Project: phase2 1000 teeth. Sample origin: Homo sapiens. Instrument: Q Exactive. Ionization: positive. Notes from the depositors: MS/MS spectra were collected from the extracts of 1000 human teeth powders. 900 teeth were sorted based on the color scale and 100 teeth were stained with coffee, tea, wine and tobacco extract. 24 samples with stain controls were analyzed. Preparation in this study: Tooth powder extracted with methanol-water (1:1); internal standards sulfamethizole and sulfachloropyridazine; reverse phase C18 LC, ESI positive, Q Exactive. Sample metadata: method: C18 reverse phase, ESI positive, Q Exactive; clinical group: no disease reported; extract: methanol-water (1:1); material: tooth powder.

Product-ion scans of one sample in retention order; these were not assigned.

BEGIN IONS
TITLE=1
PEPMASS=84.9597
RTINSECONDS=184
84.9598 999
85.0397 272
85.0762 237
85.0477 71
85.0650 69
85.0284 52
END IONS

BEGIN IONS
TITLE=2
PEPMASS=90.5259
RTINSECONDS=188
79.0182 999
88.0231 407
END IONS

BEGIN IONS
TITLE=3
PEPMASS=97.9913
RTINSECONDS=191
87.0042 999
90.9474 137
END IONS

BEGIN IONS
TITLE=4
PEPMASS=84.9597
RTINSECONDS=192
84.9598 999
76.1027 21
END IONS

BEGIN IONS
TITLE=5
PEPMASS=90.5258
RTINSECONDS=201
79.0181 999
88.0236 476
76.5155 342
83.3302 53
85.5207 53
END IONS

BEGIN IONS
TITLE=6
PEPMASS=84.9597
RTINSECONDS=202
84.9598 999
85.0397 327
85.0761 246
85.0285 120
85.0477 113
85.0650 48
85.0839 43
END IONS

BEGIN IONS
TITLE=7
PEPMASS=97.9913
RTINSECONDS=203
87.0043 999
90.9478 162
END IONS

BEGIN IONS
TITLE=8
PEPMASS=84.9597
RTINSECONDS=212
84.9599 999
85.0398 247
85.0760 246
85.0286 49
85.0476 44
85.0844 35
85.0650 35
END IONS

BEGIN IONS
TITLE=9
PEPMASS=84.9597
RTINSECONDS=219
84.9599 999
81.9615 28
END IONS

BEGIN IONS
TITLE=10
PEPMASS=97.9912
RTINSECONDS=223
87.0041 999
END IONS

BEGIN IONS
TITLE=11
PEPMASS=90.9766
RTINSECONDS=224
79.0180 999
88.0234 452
89.3520 94
END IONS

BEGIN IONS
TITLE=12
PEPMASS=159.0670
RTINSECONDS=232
90.9767 999
159.0675 474
114.0551 145
128.9506 140
153.9562 65
135.9455 64
146.9609 60
103.0947 33
102.0913 32
117.9593 21
125.9612 20
100.0763 18
95.0857 18
88.9690 17
113.0601 16
86.0680 16
149.0095 15
END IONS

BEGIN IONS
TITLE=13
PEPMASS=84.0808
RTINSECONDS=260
84.0445 999
84.0809 507
END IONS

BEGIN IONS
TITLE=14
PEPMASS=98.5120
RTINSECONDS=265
87.0041 999
90.9478 146
81.0451 42
82.0651 30
END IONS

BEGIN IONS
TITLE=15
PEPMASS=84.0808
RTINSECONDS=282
84.0810 999
75.1049 32
END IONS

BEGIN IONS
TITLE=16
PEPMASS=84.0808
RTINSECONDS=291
84.0445 999
84.0809 634
END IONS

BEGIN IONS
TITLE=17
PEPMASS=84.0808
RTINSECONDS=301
84.0445 999
84.0809 651
END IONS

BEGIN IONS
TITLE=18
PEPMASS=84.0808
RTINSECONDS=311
84.0808 999
76.8217 37
END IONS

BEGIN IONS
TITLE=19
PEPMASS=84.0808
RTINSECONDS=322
84.0809 999
80.9532 35
END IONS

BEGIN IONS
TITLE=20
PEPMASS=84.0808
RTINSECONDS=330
84.0809 999
77.2320 51
END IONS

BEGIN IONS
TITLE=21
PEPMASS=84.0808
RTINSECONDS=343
84.0445 999
84.0808 593
84.0556 169
END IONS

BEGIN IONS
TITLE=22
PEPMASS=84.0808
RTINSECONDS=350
84.0808 999
77.6430 52
END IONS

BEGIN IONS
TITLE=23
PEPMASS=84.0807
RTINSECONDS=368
84.0809 999
81.7642 46
END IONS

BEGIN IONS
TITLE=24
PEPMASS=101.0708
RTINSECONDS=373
101.0709 999
83.0487 48
END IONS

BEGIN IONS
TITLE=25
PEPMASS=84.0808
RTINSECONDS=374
84.0445 999
84.0809 329
END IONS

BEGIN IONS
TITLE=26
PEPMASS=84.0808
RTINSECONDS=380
84.0445 999
84.0809 454
84.0556 154
END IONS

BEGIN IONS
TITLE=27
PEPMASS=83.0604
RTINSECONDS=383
83.0605 999
75.3999 22
END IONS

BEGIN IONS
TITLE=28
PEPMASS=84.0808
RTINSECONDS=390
84.0808 999
82.0074 44
END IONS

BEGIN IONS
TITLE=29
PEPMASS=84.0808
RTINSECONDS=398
84.0445 999
84.0810 552
84.0556 297
84.0165 25
END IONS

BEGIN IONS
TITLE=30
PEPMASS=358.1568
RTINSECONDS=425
358.1570 999
174.0915 296
80.9480 105
160.0758 36
289.2156 29
92.9334 24
END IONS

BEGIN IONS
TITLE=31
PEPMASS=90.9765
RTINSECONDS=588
79.0180 999
88.0232 526
90.9766 181
88.0042 176
89.0019 51
END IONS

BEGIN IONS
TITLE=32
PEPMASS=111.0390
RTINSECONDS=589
88.0042 999
97.0095 453
87.0041 216
79.0180 84
77.9989 26
90.9476 23
99.0134 23
78.9987 19
96.0091 17
106.0149 16
END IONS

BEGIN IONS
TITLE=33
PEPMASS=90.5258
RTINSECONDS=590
79.0181 999
88.0232 549
88.0043 270
83.9196 19
END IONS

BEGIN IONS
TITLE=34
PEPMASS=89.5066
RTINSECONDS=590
87.0041 999
77.9989 83
END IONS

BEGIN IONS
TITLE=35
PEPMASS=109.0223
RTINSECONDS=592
86.0064 999
77.0013 104
95.0116 81
88.9524 36
106.9628 15
END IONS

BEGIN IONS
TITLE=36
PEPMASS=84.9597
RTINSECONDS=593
84.9598 999
85.0397 119
85.0760 61
85.0480 40
84.9115 13
85.0648 13
85.0844 11
END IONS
